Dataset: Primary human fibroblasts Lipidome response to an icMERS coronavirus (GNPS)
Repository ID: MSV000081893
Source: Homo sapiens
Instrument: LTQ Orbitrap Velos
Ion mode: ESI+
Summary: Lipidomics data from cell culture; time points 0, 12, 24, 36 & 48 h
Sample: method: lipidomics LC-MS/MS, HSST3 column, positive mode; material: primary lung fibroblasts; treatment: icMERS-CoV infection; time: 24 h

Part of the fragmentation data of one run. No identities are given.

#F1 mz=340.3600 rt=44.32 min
peaks <- data.frame(peak_mz = c(95.1198, 109.0458, 110.0876, 111.1349, 123.1030, 153.1375, 197.2100, 248.2189, 253.1884, 267.3129, 268.2826, 284.3567, 322.3988, 323.3660),
  int = c(2, 3, 4, 4, 2, 3, 4, 3, 3, 26, 100, 18, 14, 12))

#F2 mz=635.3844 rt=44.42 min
peaks <- data.frame(peak_mz = c(161.0958, 345.1247, 373.1559, 401.1869, 429.2179, 457.2492, 513.3118, 523.2599, 579.3219, 635.3849),
  int = c(5, 23, 7, 100, 11, 97, 2, 18, 23, 6))

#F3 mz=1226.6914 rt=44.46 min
peaks <- data.frame(peak_mz = c(341.2204, 625.5672, 648.3616, 800.4630, 803.4705, 886.3708, 909.7146, 911.0284, 911.8325, 1052.9332, 1081.6562, 1148.1283, 1208.8414, 1226.6816),
  int = c(31, 100, 21, 24, 27, 20, 66, 25, 29, 32, 37, 22, 30, 43))

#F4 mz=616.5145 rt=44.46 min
peaks <- data.frame(peak_mz = c(104.1069, 117.9795, 123.0812, 123.1168, 141.1272, 314.0782, 362.7075, 363.1722, 364.1734, 456.5488, 555.8931, 557.3602, 558.4611, 598.5293),
  int = c(10, 5, 7, 29, 15, 9, 6, 14, 13, 6, 7, 13, 100, 7))

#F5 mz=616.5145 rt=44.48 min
peaks <- data.frame(peak_mz = c(475.2872, 476.3557, 496.4757, 504.5348, 540.6002, 556.5912, 558.6135, 559.6431, 562.8877, 581.5674, 597.7381, 598.5940, 599.5018, 608.0926),
  int = c(16, 23, 12, 12, 13, 31, 88, 11, 11, 25, 20, 100, 78, 26))

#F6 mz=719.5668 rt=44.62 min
peaks <- data.frame(peak_mz = c(184.0117, 227.2442, 309.2815, 463.2873, 465.4373, 631.3278, 659.5657, 661.6023, 674.8556, 675.7140, 700.6884, 701.6848, 702.7224, 711.5011),
  int = c(91, 3, 2, 7, 5, 2, 5, 3, 2, 2, 3, 100, 8, 3))

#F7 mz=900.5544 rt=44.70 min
peaks <- data.frame(peak_mz = c(287.1062, 309.3868, 715.8611, 809.6154, 813.7354, 815.6957, 840.7173, 841.6484, 842.6050, 843.6145, 868.6442, 871.0723, 882.6810, 883.6940),
  int = c(9, 8, 39, 18, 18, 16, 18, 19, 100, 9, 11, 9, 28, 21))

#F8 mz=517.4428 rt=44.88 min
peaks <- data.frame(peak_mz = c(363.3495, 405.3639, 406.2180, 499.5776, 502.5321),
  int = c(16, 100, 3, 3, 13))

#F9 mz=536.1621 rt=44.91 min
peaks <- data.frame(peak_mz = c(104.1070, 149.0447, 167.0552, 184.0731, 221.0838, 223.0632, 239.0945, 281.0508, 299.0615, 326.9650, 341.0172, 344.9759, 359.0282, 415.0360),
  int = c(9, 51, 16, 6, 11, 10, 7, 60, 100, 6, 9, 20, 15, 49))

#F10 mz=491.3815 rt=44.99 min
peaks <- data.frame(peak_mz = c(123.0516, 403.2514, 417.5044, 431.4170, 433.4348, 435.3562, 445.5092, 455.4746, 459.5002, 461.4266, 463.4623, 473.5035, 474.5345, 483.1670),
  int = c(5, 4, 8, 24, 12, 8, 5, 9, 6, 5, 4, 100, 12, 4))

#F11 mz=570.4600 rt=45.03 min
peaks <- data.frame(peak_mz = c(123.1168, 124.1201, 311.2943, 312.2976, 313.3004, 328.3206, 329.3239, 330.3260, 368.3519, 369.3552, 370.3582, 395.3709, 396.3745, 570.4623),
  int = c(46, 20, 5, 8, 2, 4, 7, 2, 46, 100, 54, 4, 3, 90))

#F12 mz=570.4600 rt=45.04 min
peaks <- data.frame(peak_mz = c(311.3724, 312.3802, 328.3704, 329.3947, 368.4474, 369.4414, 370.4337, 451.5225, 553.5240),
  int = c(2, 3, 3, 4, 44, 100, 33, 3, 2))

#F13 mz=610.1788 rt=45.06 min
peaks <- data.frame(peak_mz = c(149.0447, 167.0553, 221.0838, 225.0424, 239.0943, 266.9985, 281.0508, 285.0092, 299.0613, 344.9757, 355.0693, 400.9843, 415.0363, 418.9949),
  int = c(46, 13, 50, 8, 34, 13, 29, 100, 49, 16, 96, 23, 8, 17))

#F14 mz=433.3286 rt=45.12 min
peaks <- data.frame(peak_mz = c(95.0861, 98.9843, 109.1012, 111.1168, 118.1229, 121.1009, 123.1168, 149.0234, 153.0909, 208.9527, 210.9500, 315.3448, 316.3467, 320.9210),
  int = c(3, 100, 3, 4, 4, 4, 4, 21, 4, 13, 21, 4, 3, 3))

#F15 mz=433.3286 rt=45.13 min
peaks <- data.frame(peak_mz = c(85.1219, 99.0728, 127.1056, 141.1287, 275.1026, 289.1100, 293.1549, 307.2563, 320.9849, 322.9434, 377.3625, 387.4371, 415.4314, 416.2809),
  int = c(28, 15, 69, 71, 96, 100, 55, 49, 97, 59, 21, 13, 58, 16))

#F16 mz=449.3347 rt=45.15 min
peaks <- data.frame(peak_mz = c(123.0715, 165.1653, 323.2782, 389.3314, 391.4654, 393.3279, 404.4753, 405.3692, 407.4737, 419.4957, 421.4282, 431.4793, 432.3607, 433.2044),
  int = c(4, 4, 5, 9, 8, 15, 4, 4, 4, 5, 4, 100, 8, 9))

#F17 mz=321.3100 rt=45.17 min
peaks <- data.frame(peak_mz = c(95.0742, 97.0967, 109.1486, 111.0832, 135.1302, 137.0722, 163.1301, 177.1074, 205.2169, 207.1942, 219.2144, 247.2042, 303.2935, 321.3073),
  int = c(4, 4, 3, 3, 3, 3, 4, 4, 3, 3, 3, 3, 100, 17))

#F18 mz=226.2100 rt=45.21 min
peaks <- data.frame(peak_mz = c(100.0838, 136.1587, 138.1497, 141.1846, 151.0667, 166.0779, 167.1720, 173.1549, 180.1440, 184.2030, 208.1060, 209.2108),
  int = c(13, 4, 5, 10, 3, 42, 100, 2, 5, 9, 46, 18))

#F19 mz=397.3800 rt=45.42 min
peaks <- data.frame(peak_mz = c(111.0277, 207.1031, 269.3347, 271.3154, 284.3360, 309.3371, 323.3323, 327.2885, 337.3639, 341.4214, 365.4456, 369.4059, 379.4077, 380.3626),
  int = c(3, 3, 15, 3, 17, 3, 8, 6, 8, 12, 6, 10, 100, 17))

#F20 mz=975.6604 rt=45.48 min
peaks <- data.frame(peak_mz = c(283.3415, 378.3783, 687.4426, 735.4290, 855.4686, 890.6703, 891.6709, 911.6239, 915.5657, 917.6085, 939.7295, 943.4403, 957.3494, 958.1134),
  int = c(19, 30, 19, 20, 29, 100, 31, 23, 47, 36, 57, 38, 69, 67))

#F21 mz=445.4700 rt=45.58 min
peaks <- data.frame(peak_mz = c(132.0878, 132.8389, 307.2985, 341.1170, 389.3538, 427.4328, 429.1020),
  int = c(100, 3, 3, 2, 7, 21, 58))

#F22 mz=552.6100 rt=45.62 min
peaks <- data.frame(peak_mz = c(296.3658, 297.3358, 408.4824, 492.3907, 493.4917, 494.5883, 495.4949, 496.4596, 507.7386, 516.5594, 517.4929, 534.6025, 535.5527),
  int = c(29, 7, 7, 12, 8, 9, 5, 8, 7, 6, 11, 100, 69))

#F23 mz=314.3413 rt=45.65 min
peaks <- data.frame(peak_mz = c(296.3359, 314.3397),
  int = c(22, 100))

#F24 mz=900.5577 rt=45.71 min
peaks <- data.frame(peak_mz = c(150.9698, 184.0729, 184.9851, 194.9425, 218.7546, 218.8820, 219.1737, 220.1768, 309.2795, 422.0033, 500.4985, 677.0250, 762.0060),
  int = c(5, 100, 5, 4, 5, 5, 68, 26, 7, 5, 5, 4, 5))

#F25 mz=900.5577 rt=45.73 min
peaks <- data.frame(peak_mz = c(219.2490, 309.2836, 682.6068, 715.7360, 750.7935, 799.6229, 806.1234, 813.7246, 816.3588, 840.6545, 841.5962, 843.0740, 882.6123, 883.7297),
  int = c(23, 23, 33, 100, 19, 22, 23, 25, 20, 21, 19, 21, 71, 52))

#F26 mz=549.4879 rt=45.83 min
peaks <- data.frame(peak_mz = c(211.2313, 237.2217, 239.2523, 265.3129, 321.3440, 437.3271, 489.4539, 491.5559, 493.3505, 494.3293, 513.5224, 531.5612, 532.6490, 541.2500),
  int = c(9, 10, 7, 21, 7, 3, 12, 5, 100, 7, 5, 36, 7, 7))

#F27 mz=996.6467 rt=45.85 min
peaks <- data.frame(peak_mz = c(492.7167, 540.6321, 570.3602, 615.8700, 666.5415, 714.7351, 732.6709, 820.9264, 834.7970, 877.6512, 911.8439, 933.6832, 978.8441, 979.7423),
  int = c(25, 9, 11, 9, 9, 11, 10, 10, 10, 9, 22, 16, 100, 21))

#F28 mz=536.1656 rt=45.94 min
peaks <- data.frame(peak_mz = c(104.1071, 149.0448, 167.0554, 221.0842, 223.0634, 225.0425, 239.0947, 281.0510, 299.0617, 326.9657, 341.0179, 344.9762, 359.0284, 415.0363),
  int = c(6, 52, 15, 9, 10, 3, 7, 58, 100, 5, 8, 20, 16, 47))

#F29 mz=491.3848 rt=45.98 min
peaks <- data.frame(peak_mz = c(151.0733, 264.2430, 363.6506, 403.2651, 417.4077, 431.4113, 433.5187, 435.4560, 447.5462, 455.5247, 463.5548, 473.4751, 474.3691, 483.0811),
  int = c(5, 3, 3, 3, 5, 21, 13, 8, 4, 10, 6, 100, 10, 6))

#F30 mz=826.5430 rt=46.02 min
peaks <- data.frame(peak_mz = c(184.0049, 442.3767, 487.4000, 601.1320, 626.7665, 641.6910, 724.8038, 739.5472, 741.6259, 766.6595, 767.5931, 768.7738, 790.6755, 808.6831),
  int = c(100, 8, 8, 7, 8, 30, 8, 38, 28, 10, 39, 13, 10, 57))

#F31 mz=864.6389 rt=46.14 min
peaks <- data.frame(peak_mz = c(227.1877, 255.2009, 256.0153, 463.2657, 487.3570, 509.2613, 515.4518, 805.6647, 846.6027, 847.6755),
  int = c(71, 100, 2, 13, 4, 29, 5, 3, 5, 37))

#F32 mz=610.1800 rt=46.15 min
peaks <- data.frame(peak_mz = c(149.0446, 167.0552, 221.0838, 227.2001, 239.0944, 281.0508, 283.2628, 285.0092, 299.0613, 344.9759, 355.0694, 400.9839, 415.0358, 418.9948),
  int = c(22, 6, 30, 24, 20, 15, 23, 39, 25, 6, 100, 13, 9, 9))

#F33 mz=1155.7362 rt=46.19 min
peaks <- data.frame(peak_mz = c(525.9467, 618.6599, 761.8077, 800.6116, 833.6982, 837.8805, 851.3949, 873.6265, 892.0300, 993.8773, 1017.6212, 1070.0939, 1095.7208, 1126.4601),
  int = c(38, 49, 40, 84, 60, 39, 81, 65, 46, 77, 51, 43, 62, 100))

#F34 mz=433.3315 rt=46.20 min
peaks <- data.frame(peak_mz = c(95.0853, 97.1012, 98.9842, 109.1010, 118.1223, 123.1166, 137.1324, 149.0231, 177.0907, 195.1017, 208.9529, 210.9496, 316.3478, 320.9197),
  int = c(3, 3, 100, 4, 4, 5, 3, 13, 7, 5, 12, 17, 3, 2))

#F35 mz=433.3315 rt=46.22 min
peaks <- data.frame(peak_mz = c(85.0568, 99.0974, 127.0639, 141.0757, 148.9842, 195.0568, 275.1355, 289.0617, 293.1801, 307.1936, 320.9221, 322.9108, 415.4005, 416.3490),
  int = c(17, 13, 46, 52, 12, 43, 88, 100, 23, 26, 58, 47, 52, 12))

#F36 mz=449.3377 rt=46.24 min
peaks <- data.frame(peak_mz = c(109.1454, 123.1228, 165.2021, 179.2264, 193.2481, 309.3708, 389.4530, 391.3727, 393.4419, 413.4628, 430.4471, 431.5119, 433.2457),
  int = c(2, 7, 4, 3, 2, 2, 5, 14, 9, 6, 4, 100, 3))

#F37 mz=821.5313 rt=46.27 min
peaks <- data.frame(peak_mz = c(133.0863, 135.1167, 184.0730, 199.1687, 227.1998, 255.2307, 256.2365, 293.2260, 309.2785, 311.2361, 329.2443, 339.2889, 385.2736, 483.2522),
  int = c(11, 7, 44, 16, 47, 17, 7, 8, 16, 23, 6, 100, 30, 8))

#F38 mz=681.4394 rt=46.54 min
peaks <- data.frame(peak_mz = c(133.0862, 146.9809, 155.0862, 184.0730, 185.0767, 227.2005, 233.0447, 255.1210, 283.2627, 287.2344, 363.1730, 556.4691, 557.4718, 652.2896),
  int = c(4, 3, 2, 100, 10, 12, 3, 2, 7, 4, 9, 48, 37, 3))

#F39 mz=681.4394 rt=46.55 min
peaks <- data.frame(peak_mz = c(184.0945, 556.6910, 557.5765, 593.4783, 605.6044, 607.5511, 622.7848, 623.6057, 625.4948, 645.8627, 649.6411, 663.4678, 664.7374, 672.9593),
  int = c(45, 99, 100, 18, 27, 14, 15, 20, 37, 24, 16, 94, 27, 15))

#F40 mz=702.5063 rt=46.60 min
peaks <- data.frame(peak_mz = c(183.9826, 503.3311, 540.6086, 643.5096, 684.6530, 685.6603),
  int = c(100, 4, 20, 4, 9, 5))

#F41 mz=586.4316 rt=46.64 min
peaks <- data.frame(peak_mz = c(93.9839, 102.1424, 105.0665, 140.1433, 222.8154, 245.1475, 269.7817, 374.7329, 506.2039, 568.5121),
  int = c(62, 51, 50, 100, 54, 64, 49, 52, 58, 82))

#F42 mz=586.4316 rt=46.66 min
peaks <- data.frame(peak_mz = c(340.2722, 463.4272, 473.4340, 474.5634, 502.2589, 526.5405, 527.4773, 530.4169, 531.3660, 550.4621, 551.4169, 554.4387, 568.4947, 569.4402),
  int = c(12, 13, 23, 22, 13, 23, 11, 35, 15, 19, 10, 34, 100, 83))

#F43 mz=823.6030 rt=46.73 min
peaks <- data.frame(peak_mz = c(123.1168, 166.1589, 184.0730, 202.1070, 283.2630, 284.1853, 324.2159, 340.3208, 366.3365, 402.2121, 422.3987, 623.4980, 705.5757, 823.6028),
  int = c(14, 3, 10, 12, 6, 17, 4, 100, 6, 10, 3, 30, 3, 28))

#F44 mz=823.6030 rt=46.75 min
peaks <- data.frame(peak_mz = c(284.2301, 340.3580, 341.2666, 402.2784, 422.3515, 567.4423, 583.6268, 623.6187, 649.6597, 705.6735, 723.7219, 764.7166, 767.5409, 805.6461),
  int = c(18, 58, 3, 17, 2, 8, 5, 100, 3, 19, 16, 3, 2, 4))

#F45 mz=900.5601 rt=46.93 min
peaks <- data.frame(peak_mz = c(133.0855, 154.8858, 184.0730, 190.0149, 281.2470, 309.2779, 314.1806, 324.1125, 360.8092, 375.1996, 417.1764, 468.3488, 753.8542, 886.3557),
  int = c(8, 4, 100, 4, 33, 34, 3, 3, 3, 3, 3, 3, 3, 3))

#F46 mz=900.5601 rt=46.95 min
peaks <- data.frame(peak_mz = c(281.2611, 309.3354, 715.7878, 813.7936, 814.6462, 815.6097, 841.8145, 842.5927, 864.7552, 869.6719, 870.7139, 882.8287, 883.9438, 892.4352),
  int = c(63, 100, 88, 14, 22, 29, 18, 39, 18, 14, 20, 60, 86, 14))

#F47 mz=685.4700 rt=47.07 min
peaks <- data.frame(peak_mz = c(149.0446, 184.0730, 221.0838, 225.0423, 239.0946, 299.0612, 341.0172, 342.0174, 355.0689, 356.0698, 359.0281, 360.0286, 429.0876, 430.0887),
  int = c(37, 23, 50, 38, 27, 22, 41, 40, 73, 76, 90, 100, 46, 90))

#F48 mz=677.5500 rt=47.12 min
peaks <- data.frame(peak_mz = c(124.9997, 184.0730, 185.0767, 186.0773),
  int = c(2, 100, 28, 13))

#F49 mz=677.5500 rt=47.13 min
peaks <- data.frame(peak_mz = c(184.0855, 185.0694, 186.0260, 658.6720, 659.6550),
  int = c(100, 34, 15, 2, 17))

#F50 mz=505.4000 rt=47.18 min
peaks <- data.frame(peak_mz = c(281.1902, 283.0300, 377.3666, 407.3293, 417.3140, 431.4227, 445.4997, 448.4003, 449.4474, 469.5195, 473.4201, 487.5219, 488.4980, 497.0233),
  int = c(4, 3, 4, 11, 6, 5, 12, 5, 7, 8, 4, 100, 8, 7))

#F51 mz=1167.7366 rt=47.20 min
peaks <- data.frame(peak_mz = c(706.5243, 765.4229, 856.8688, 862.0267, 869.6476, 903.6359, 933.8097, 949.9453, 963.8831, 1045.8062, 1068.1422, 1137.2390, 1150.1311, 1154.0007),
  int = c(21, 33, 21, 28, 37, 29, 23, 30, 25, 30, 44, 22, 100, 40))

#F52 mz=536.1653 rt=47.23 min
peaks <- data.frame(peak_mz = c(147.0656, 149.0448, 167.0554, 221.0841, 223.0633, 225.0427, 239.0947, 281.0510, 299.0616, 326.9653, 341.0176, 344.9761, 359.0284, 415.0361),
  int = c(3, 66, 19, 11, 9, 9, 7, 59, 100, 8, 6, 35, 14, 16))

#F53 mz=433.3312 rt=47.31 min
peaks <- data.frame(peak_mz = c(95.0854, 97.1011, 98.9841, 109.1011, 111.1169, 123.1166, 137.1322, 149.0230, 149.0595, 150.0628, 151.1474, 208.9526, 210.9496),
  int = c(4, 3, 100, 4, 2, 4, 3, 3, 23, 10, 2, 12, 15))

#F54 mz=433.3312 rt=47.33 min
peaks <- data.frame(peak_mz = c(127.1163, 141.0696, 148.9894, 275.0961, 289.0972, 293.2458, 307.2855, 318.9615, 320.9564, 322.9099, 375.4152, 377.3585, 415.4470, 416.3517),
  int = c(41, 47, 38, 98, 100, 21, 16, 15, 88, 68, 15, 11, 76, 13))

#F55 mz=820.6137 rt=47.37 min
peaks <- data.frame(peak_mz = c(227.1651, 227.8338, 255.2206, 481.2238, 482.3140, 487.4207, 515.4415, 635.6989, 802.8650, 803.6835),
  int = c(76, 4, 100, 3, 3, 3, 4, 3, 8, 46))

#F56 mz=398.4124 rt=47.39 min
peaks <- data.frame(peak_mz = c(199.1399, 299.1474, 300.2867, 310.3429, 325.3091, 341.4223, 352.4114, 363.4283, 380.4313),
  int = c(4, 24, 3, 2, 3, 2, 16, 5, 100))

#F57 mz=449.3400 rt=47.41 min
peaks <- data.frame(peak_mz = c(123.0532, 141.1022, 142.1578, 151.0977, 165.0665, 290.2404, 291.1819, 307.2258, 308.1624, 309.1974, 389.3936, 391.4836, 431.4062, 432.2855),
  int = c(12, 8, 7, 5, 8, 8, 6, 6, 8, 12, 6, 23, 100, 5))

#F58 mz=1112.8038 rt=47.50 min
peaks <- data.frame(peak_mz = c(95.0856, 99.0439, 111.0441, 227.2000, 255.2313, 283.2627),
  int = c(3, 3, 2, 92, 63, 100))

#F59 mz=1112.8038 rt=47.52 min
peaks <- data.frame(peak_mz = c(227.1447, 255.1933, 283.2213, 415.3972, 631.5963, 1095.2427, 1095.8931),
  int = c(19, 39, 100, 2, 2, 5, 25))

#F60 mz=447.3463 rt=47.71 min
peaks <- data.frame(peak_mz = c(85.0837, 99.1085, 141.1069, 141.8185, 149.0033, 167.0195, 289.2272, 307.2147, 307.9128, 429.5246, 431.1068),
  int = c(20, 17, 88, 2, 5, 3, 84, 100, 3, 8, 7))

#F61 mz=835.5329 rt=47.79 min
peaks <- data.frame(peak_mz = c(355.2125, 356.2805, 357.1768, 358.0842, 497.3285, 575.6500, 650.7228, 697.7559, 748.6350, 750.6068, 775.7317, 776.7484, 817.8105, 818.7894),
  int = c(14, 14, 13, 10, 18, 15, 100, 12, 40, 19, 17, 53, 57, 11))

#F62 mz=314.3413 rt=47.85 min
peaks <- data.frame(peak_mz = c(296.3710, 297.1599),
  int = c(100, 4))

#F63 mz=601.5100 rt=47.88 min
peaks <- data.frame(peak_mz = c(203.1496, 204.1674, 227.1671, 269.2272, 270.2034, 271.2177, 313.3039, 314.2683, 315.2528, 315.9425, 369.2963, 582.8011, 583.5403, 584.5257),
  int = c(3, 3, 3, 5, 7, 4, 64, 100, 56, 4, 2, 3, 12, 6))

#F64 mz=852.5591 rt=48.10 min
peaks <- data.frame(peak_mz = c(184.1044, 184.9628, 606.5748, 667.8357, 669.5458, 724.6888, 754.6359, 765.5725, 766.7556, 776.5995, 793.6936, 817.9346, 834.7002, 835.7505),
  int = c(32, 4, 3, 8, 4, 3, 4, 100, 8, 4, 9, 3, 31, 6))

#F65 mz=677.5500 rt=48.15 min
peaks <- data.frame(peak_mz = c(184.0731, 185.0767, 186.0774),
  int = c(100, 27, 14))

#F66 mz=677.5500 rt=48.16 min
peaks <- data.frame(peak_mz = c(184.0615, 185.0482, 186.0653, 340.3993, 555.4651, 621.5082, 658.7230, 659.7032, 660.8234, 677.5558),
  int = c(100, 38, 16, 3, 13, 14, 2, 27, 2, 15))

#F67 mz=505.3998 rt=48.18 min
peaks <- data.frame(peak_mz = c(281.0572, 307.2917, 309.3276, 379.4511, 393.3691, 417.2849, 419.2797, 431.4604, 445.4207, 447.3490, 473.4937, 487.4804, 488.4535, 497.1023),
  int = c(4, 6, 5, 5, 4, 12, 5, 5, 15, 10, 9, 100, 8, 10))

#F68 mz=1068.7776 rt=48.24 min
peaks <- data.frame(peak_mz = c(95.0855, 99.0440, 111.0440, 155.0700, 227.2001, 255.2314, 283.2628),
  int = c(2, 3, 3, 2, 94, 72, 100))

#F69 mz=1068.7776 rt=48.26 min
peaks <- data.frame(peak_mz = c(227.1735, 255.1899, 283.2353, 284.2381, 309.2790, 415.4831, 587.6201, 1050.5909, 1051.7697),
  int = c(38, 48, 100, 2, 2, 2, 2, 3, 20))

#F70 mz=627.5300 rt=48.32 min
peaks <- data.frame(peak_mz = c(91.0542, 93.0699, 95.0856, 96.0888, 105.0699, 109.1012, 119.0854, 121.1010, 131.0854, 135.1165, 314.3413, 340.2922, 341.2954, 627.5234),
  int = c(7, 4, 10, 4, 4, 6, 4, 4, 4, 3, 100, 6, 4, 21))

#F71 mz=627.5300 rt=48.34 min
peaks <- data.frame(peak_mz = c(203.1620, 204.1757, 266.2856, 269.2825, 270.2287, 271.2205, 314.3813, 315.3557, 339.3289, 340.3374, 341.3213, 344.3570, 571.4686, 609.5781),
  int = c(4, 3, 3, 4, 7, 4, 68, 3, 50, 100, 65, 4, 5, 7))

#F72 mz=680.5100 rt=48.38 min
peaks <- data.frame(peak_mz = c(124.9996, 140.1432, 184.0731, 185.0767, 186.0775, 283.2628, 340.3206, 341.3235),
  int = c(5, 3, 100, 27, 12, 2, 9, 6))

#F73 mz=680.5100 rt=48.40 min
peaks <- data.frame(peak_mz = c(184.0390, 185.0150, 186.0245, 340.2932, 341.3864, 423.3619, 424.3423, 607.5186, 662.6207, 663.6257),
  int = c(100, 32, 11, 9, 3, 21, 7, 2, 4, 4))

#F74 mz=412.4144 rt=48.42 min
peaks <- data.frame(peak_mz = c(111.1238, 123.0723, 149.0763, 167.0960, 191.2459, 301.2398, 356.3430, 368.4265, 370.4270, 377.3852, 394.4734, 395.3711),
  int = c(2, 5, 2, 9, 2, 7, 5, 3, 3, 81, 100, 37))

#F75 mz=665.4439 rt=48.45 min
peaks <- data.frame(peak_mz = c(146.9818, 184.0730, 227.1996, 283.2645, 419.3991, 495.2656, 496.2677, 497.2726, 540.4741, 541.4761, 551.3278, 552.3299, 553.3380, 607.3901),
  int = c(28, 30, 10, 7, 8, 29, 12, 16, 47, 100, 60, 8, 16, 44))

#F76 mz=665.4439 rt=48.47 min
peaks <- data.frame(peak_mz = c(184.0281, 416.5109, 519.5516, 540.5121, 541.5301, 553.4774, 605.6108, 607.4231, 608.4922, 609.4340, 630.7164, 646.8916, 647.5734, 648.5392),
  int = c(5, 5, 4, 100, 94, 6, 6, 55, 16, 70, 9, 13, 40, 16))

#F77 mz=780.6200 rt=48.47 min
peaks <- data.frame(peak_mz = c(184.0732, 185.0768, 186.0776, 227.2003, 255.2315),
  int = c(42, 8, 3, 97, 100))

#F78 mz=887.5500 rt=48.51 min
peaks <- data.frame(peak_mz = c(370.3232, 625.5886, 626.6251, 627.6221, 855.7712, 869.8390),
  int = c(2, 17, 33, 100, 3, 8))

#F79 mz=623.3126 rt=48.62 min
peaks <- data.frame(peak_mz = c(267.2433, 322.0475, 511.3390, 567.3716, 604.8864, 606.2283),
  int = c(44, 28, 2, 25, 9, 100))

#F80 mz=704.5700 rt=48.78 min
peaks <- data.frame(peak_mz = c(124.9996, 184.0729, 185.0764, 186.0772),
  int = c(7, 100, 19, 14))

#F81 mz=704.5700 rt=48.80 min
peaks <- data.frame(peak_mz = c(184.0489, 185.0522, 186.0444, 187.0559, 309.3740, 685.7534, 686.6846, 693.1046),
  int = c(100, 35, 27, 3, 5, 3, 21, 6))

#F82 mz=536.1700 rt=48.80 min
peaks <- data.frame(peak_mz = c(149.0448, 167.0552, 221.0840, 223.0632, 225.0427, 239.0945, 281.0510, 299.0616, 326.9655, 341.0178, 344.9760, 359.0282, 415.0363, 479.2348),
  int = c(49, 14, 10, 10, 4, 7, 55, 100, 5, 8, 19, 15, 43, 5))

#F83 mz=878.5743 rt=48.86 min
peaks <- data.frame(peak_mz = c(227.1828, 287.0414, 309.3318, 679.4043, 700.6418, 791.6322, 800.9989, 802.6742, 818.7830, 820.7137, 842.7240, 843.7377, 860.7032, 861.6508),
  int = c(31, 25, 26, 24, 21, 100, 19, 25, 35, 38, 26, 23, 88, 62))

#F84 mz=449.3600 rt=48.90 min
peaks <- data.frame(peak_mz = c(85.0677, 99.0567, 141.0919, 142.0854, 143.0711, 289.1840, 290.1731, 291.1531, 307.2133, 308.2162, 309.1864, 391.3978, 413.4179, 431.4309),
  int = c(14, 12, 57, 44, 12, 34, 85, 77, 8, 13, 23, 27, 12, 100))

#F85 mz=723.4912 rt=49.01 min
peaks <- data.frame(peak_mz = c(146.9816, 184.0731, 500.4821, 518.4922, 540.4745, 541.4772, 664.4669, 665.4710),
  int = c(17, 6, 3, 3, 100, 18, 43, 8))

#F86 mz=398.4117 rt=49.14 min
peaks <- data.frame(peak_mz = c(199.1112, 299.1511, 300.3131, 338.3817, 339.3804, 352.3912, 356.4319, 357.4391, 363.4426, 366.4209, 368.4099, 371.4489, 380.4023, 381.3598),
  int = c(2, 17, 2, 21, 3, 3, 40, 4, 3, 3, 13, 3, 100, 21))

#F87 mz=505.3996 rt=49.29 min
peaks <- data.frame(peak_mz = c(283.1602, 295.2473, 341.2690, 351.4243, 415.6629, 416.8921, 445.5345, 449.4005, 460.4737, 469.7119, 473.4184, 475.5739, 487.4960, 497.3237),
  int = c(6, 4, 4, 4, 4, 5, 12, 5, 4, 4, 6, 5, 100, 8))

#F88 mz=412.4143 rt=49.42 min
peaks <- data.frame(peak_mz = c(123.1176, 146.0644, 167.1078, 267.3259, 301.1967, 326.3969, 338.4008, 339.3152, 351.6599, 359.3566, 377.4414, 382.4712, 394.4761, 395.4212),
  int = c(8, 4, 9, 4, 12, 4, 21, 3, 3, 8, 100, 4, 68, 65))

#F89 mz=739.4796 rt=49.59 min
peaks <- data.frame(peak_mz = c(184.0703, 185.0528, 227.2045, 228.2383, 229.2567, 255.2204, 256.3039, 257.2512, 598.6193, 608.8533, 679.5295, 680.5729, 681.6750, 721.5443),
  int = c(100, 11, 10, 11, 4, 15, 17, 6, 7, 6, 9, 91, 4, 12))

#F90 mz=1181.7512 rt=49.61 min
peaks <- data.frame(peak_mz = c(309.9791, 548.3128, 595.4280, 634.4213, 689.6514, 712.6492, 874.9326, 948.8746, 974.2850, 1014.0713, 1123.6152, 1137.9657, 1149.7924, 1159.1171),
  int = c(59, 47, 67, 51, 43, 49, 43, 59, 88, 46, 45, 47, 100, 51))

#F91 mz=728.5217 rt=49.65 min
peaks <- data.frame(peak_mz = c(184.0250, 544.5117, 545.5067, 667.5361, 668.5343, 669.5186, 710.6876, 711.6864),
  int = c(100, 8, 2, 6, 58, 20, 4, 2))
